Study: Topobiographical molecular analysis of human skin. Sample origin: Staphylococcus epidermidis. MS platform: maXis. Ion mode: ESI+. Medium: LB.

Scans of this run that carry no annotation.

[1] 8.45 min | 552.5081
# m/e	Intensity
138.902	141
216.149	172
235.252	151
267.966	185
276.141	168
342.355	144
488.403	155
495.377	144
499.196	185
523.025	161
549.311	148
549.417	172
550.628	841
552.505	999

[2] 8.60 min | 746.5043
# m/e	Intensity
195.001	622
196.010	213
216.924	206
247.876	206
360.330	267
406.320	217
410.337	715
411.346	437
414.277	210
521.393	203
551.503	345
578.543	185
714.512	178
746.502	999

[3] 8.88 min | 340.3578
# m/e	Intensity
107.083	215
109.102	181
114.089	322
135.116	200
137.129	186
149.129	184
219.227	162
255.254	179
303.306	258
304.302	176
321.314	467
322.320	217
338.342	615
340.356	999

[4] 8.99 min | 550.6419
# m/e	Intensity
227.160	581
244.935	567
265.170	608
298.326	689
300.274	540
375.151	648
378.181	513
385.179	729
406.301	662
525.366	675
547.452	634
548.346	999
548.509	608
549.133	554

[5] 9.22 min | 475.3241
# m/e	Intensity
82.022	125
273.174	94
286.805	104
336.923	99
356.189	97
366.686	112
399.256	102
457.379	119
472.336	125
473.106	102
473.307	170
473.353	107
473.405	130
475.326	999

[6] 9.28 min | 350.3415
# m/e	Intensity
112.109	740
207.176	648
216.915	759
219.080	851
250.129	999
263.163	703
289.090	814
303.162	740
321.027	980
336.274	721
337.157	962
347.241	777
348.272	962
350.342	777

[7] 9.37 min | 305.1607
# m/e	Intensity
86.112	936
147.083	723
149.094	936
219.112	701
246.116	957
249.183	787
255.101	723
262.135	723
263.205	766
265.070	723
275.157	850
276.161	829
289.174	829
292.117	999

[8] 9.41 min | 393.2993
# m/e	Intensity
223.205	204
236.215	189
256.094	303
280.154	303
281.174	280
285.100	250
324.866	220
334.180	295
335.228	333
374.365	242
390.293	341
391.194	189
391.317	295
393.298	999

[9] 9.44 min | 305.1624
# m/e	Intensity
108.076	999
111.118	856
179.061	571
188.833	910
206.087	553
245.112	696
248.198	660
259.145	589
263.202	678
268.096	535
273.135	785
290.180	731
294.017	606
303.127	839

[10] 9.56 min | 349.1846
# m/e	Intensity
184.094	131
266.175	118
289.286	107
291.234	97
304.181	50
333.308	100
349.182	999

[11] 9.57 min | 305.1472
# m/e	Intensity
107.962	611
133.070	611
185.205	611
215.112	583
229.176	513
242.008	527
247.125	805
259.129	652
263.156	527
289.171	527
290.176	999
291.176	486
303.190	958
303.224	652

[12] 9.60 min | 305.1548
# m/e	Intensity
147.994	144
229.947	106
243.083	116
247.053	141
247.122	108
259.120	87
260.132	116
261.137	95
274.145	144
275.154	125
277.151	89
289.161	89
293.216	92
305.156	999

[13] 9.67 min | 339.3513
# m/e	Intensity
121.098	180
135.122	188
143.116	210
149.123	192
151.144	169
209.193	195
248.245	203
254.248	270
262.260	184
269.270	165
294.314	184
303.303	699
321.314	999
322.317	342

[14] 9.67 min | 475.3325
# m/e	Intensity
111.076	389
206.078	455
248.989	333
259.049	544
286.027	622
331.198	488
341.653	677
432.359	411
456.066	533
459.317	422
471.321	444
472.338	544
473.095	999
473.355	477

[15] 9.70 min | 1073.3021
# m/e	Intensity
267.001	891
268.004	300
282.045	520
299.060	286
355.066	726
371.101	939
372.102	286
373.096	458
429.089	520
431.106	293
445.121	999
446.119	332
447.117	283
503.103	370

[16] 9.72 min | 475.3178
# m/e	Intensity
172.117	306
324.034	354
347.178	338
352.326	435
353.167	338
356.843	306
357.143	298
414.860	322
419.072	330
471.321	314
473.108	999
473.309	338
473.353	298
473.391	411

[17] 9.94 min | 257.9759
# m/e	Intensity
100.920	99
140.916	312
158.927	202
170.931	169
178.929	114
186.921	149
198.936	144
214.916	999
216.914	144
216.943	94
218.908	224
232.930	181
234.958	126
236.933	110

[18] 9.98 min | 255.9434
# m/e	Intensity
112.922	117
130.931	101
140.911	95
158.928	244
170.930	298
186.919	281
198.940	70
214.835	100
214.917	999
223.949	77
232.928	483
234.930	92
235.921	77
250.938	158
